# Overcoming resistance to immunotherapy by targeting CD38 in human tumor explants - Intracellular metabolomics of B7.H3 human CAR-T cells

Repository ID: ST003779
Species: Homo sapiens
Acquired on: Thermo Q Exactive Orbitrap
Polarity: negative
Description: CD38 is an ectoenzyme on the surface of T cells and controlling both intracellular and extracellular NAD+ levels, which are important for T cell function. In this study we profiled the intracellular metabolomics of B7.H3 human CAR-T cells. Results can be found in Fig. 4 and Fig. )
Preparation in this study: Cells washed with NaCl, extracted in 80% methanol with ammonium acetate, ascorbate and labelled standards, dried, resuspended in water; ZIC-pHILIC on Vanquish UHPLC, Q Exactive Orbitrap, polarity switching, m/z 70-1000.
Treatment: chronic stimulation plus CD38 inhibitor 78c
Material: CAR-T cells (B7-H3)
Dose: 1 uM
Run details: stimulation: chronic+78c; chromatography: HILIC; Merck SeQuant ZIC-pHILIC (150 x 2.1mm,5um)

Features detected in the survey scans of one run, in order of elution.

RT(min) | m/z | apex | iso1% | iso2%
7.06 | 355.077 | 1.7e5 | - | -
7.06 | 272.040 | 1.6e5 | - | -
7.06 | 212.019 | 1.6e5 | - | -
7.06 | 350.035 | 1.6e5 | - | -
7.06 | 329.032 | 1.6e5 | - | -
7.06 | 269.077 | 1.6e5 | - | -
7.06 | 326.088 | 1.6e5 | - | -
7.06 | 343.067 | 1.5e5 | - | -
7.06 | 315.083 | 1.5e5 | - | -
7.06 | 363.037 | 1.4e5 | - | -
7.06 | 463.084 | 1.4e5 | - | -
7.06 | 303.072 | 1.4e5 | - | -
7.08 | 317.051 | 1.1e6 | 16 | 20
7.08 | 329.051 | 8.7e5 | 18 | -
7.08 | 285.024 | 8.5e5 | - | -
7.08 | 465.099 | 8.1e5 | 24 | -
7.08 | 417.067 | 7.8e5 | 17 | -
7.08 | 198.040 | 5.3e5 | - | -
7.08 | 389.072 | 5.2e5 | - | -
7.08 | 247.045 | 4.8e5 | - | -
7.08 | 211.024 | 4.7e5 | - | -
7.08 | 203.019 | 4.7e5 | - | -
7.08 | 114.019 | 4.6e5 | - | -
7.08 | 212.056 | 3.9e5 | - | -
7.08 | 347.042 | 3.9e5 | - | -
7.08 | 194.991 | 3.5e5 | - | -
7.08 | 210.040 | 3.4e5 | - | -
7.08 | 125.024 | 2.9e5 | - | -
7.08 | 235.045 | 2.8e5 | - | -
7.08 | 157.014 | 2.7e5 | - | -
7.08 | 177.040 | 2.5e5 | - | -
7.08 | 315.072 | 2.3e5 | - | -
7.08 | 373.022 | 2.1e5 | - | -
7.08 | 207.050 | 2.1e5 | - | -
7.08 | 254.030 | 2.0e5 | - | -
7.08 | 154.051 | 2.0e5 | - | -
7.08 | 373.041 | 2.0e5 | - | -
7.08 | 170.045 | 1.9e5 | - | -
7.08 | 306.054 | 1.9e5 | - | -
7.08 | 136.040 | 1.9e5 | - | -
7.08 | 300.035 | 1.9e5 | - | -
7.08 | 412.099 | 1.8e5 | - | -
7.08 | 230.030 | 1.8e5 | - | -
7.08 | 242.066 | 1.8e5 | - | -
7.08 | 118.051 | 1.7e5 | - | -
7.08 | 112.040 | 1.7e5 | - | -
7.08 | 356.109 | 1.5e5 | - | -
7.08 | 195.041 | 1.5e5 | - | -
7.08 | 327.047 | 1.5e5 | - | -
7.08 | 141.067 | 1.4e5 | - | -
7.08 | 125.900 | 1.4e5 | - | -
7.08 | 384.104 | 1.4e5 | - | -
7.08 | 367.077 | 1.4e5 | - | -
7.08 | 74.025 | 1.4e5 | - | -
7.08 | 193.035 | 1.4e5 | - | -
7.10 | 127.003 | 1.2e6 | - | -
7.10 | 286.056 | 6.4e5 | - | -
7.10 | 351.104 | 5.4e5 | - | -
7.10 | 257.030 | 4.1e5 | - | -
7.10 | 140.986 | 4.0e5 | - | -
7.10 | 113.024 | 3.8e5 | - | -
7.10 | 333.046 | 2.6e5 | - | -
7.10 | 361.041 | 2.4e5 | - | -
7.10 | 124.004 | 2.4e5 | - | -
7.10 | 128.983 | 2.4e5 | - | -
7.10 | 301.056 | 2.4e5 | - | -
7.10 | 163.051 | 2.3e5 | - | -
7.10 | 385.088 | 2.2e5 | - | -
7.10 | 342.094 | 1.9e5 | - | -
7.10 | 179.046 | 1.7e5 | - | -
7.10 | 153.030 | 1.6e5 | - | -
7.10 | 313.056 | 1.6e5 | - | -
7.10 | 407.072 | 1.5e5 | - | -
7.10 | 127.076 | 1.5e5 | - | -
7.10 | 124.040 | 1.5e5 | - | -
7.10 | 445.061 | 1.5e5 | - | -
7.10 | 283.093 | 1.5e5 | - | -
7.10 | 131.035 | 1.4e5 | - | -
7.10 | 237.051 | 1.3e5 | - | -
7.12 | 139.999 | 1.3e6 | 7 | -
7.12 | 199.024 | 8.3e5 | - | -
7.12 | 155.046 | 7.8e5 | - | -
7.12 | 171.066 | 4.3e5 | - | -
7.12 | 154.998 | 3.9e5 | - | -
7.12 | 244.046 | 3.6e5 | - | -
7.12 | 211.072 | 3.4e5 | - | -
7.12 | 203.036 | 2.5e5 | - | -
7.12 | 227.019 | 2.2e5 | - | -
7.12 | 231.031 | 2.1e5 | - | -
7.12 | 271.045 | 1.7e5 | - | -
7.12 | 329.067 | 1.7e5 | - | -
7.12 | 333.082 | 1.5e5 | - | -
7.12 | 332.070 | 1.4e5 | - | -
7.12 | 357.046 | 1.4e5 | - | -
7.12 | 368.062 | 1.4e5 | - | -
7.13 | 330.063 | 4.8e5 | - | -
7.13 | 143.035 | 4.7e5 | - | -
7.13 | 110.024 | 4.5e5 | - | -
7.13 | 381.030 | 4.4e5 | - | -
7.13 | 197.056 | 3.9e5 | - | -
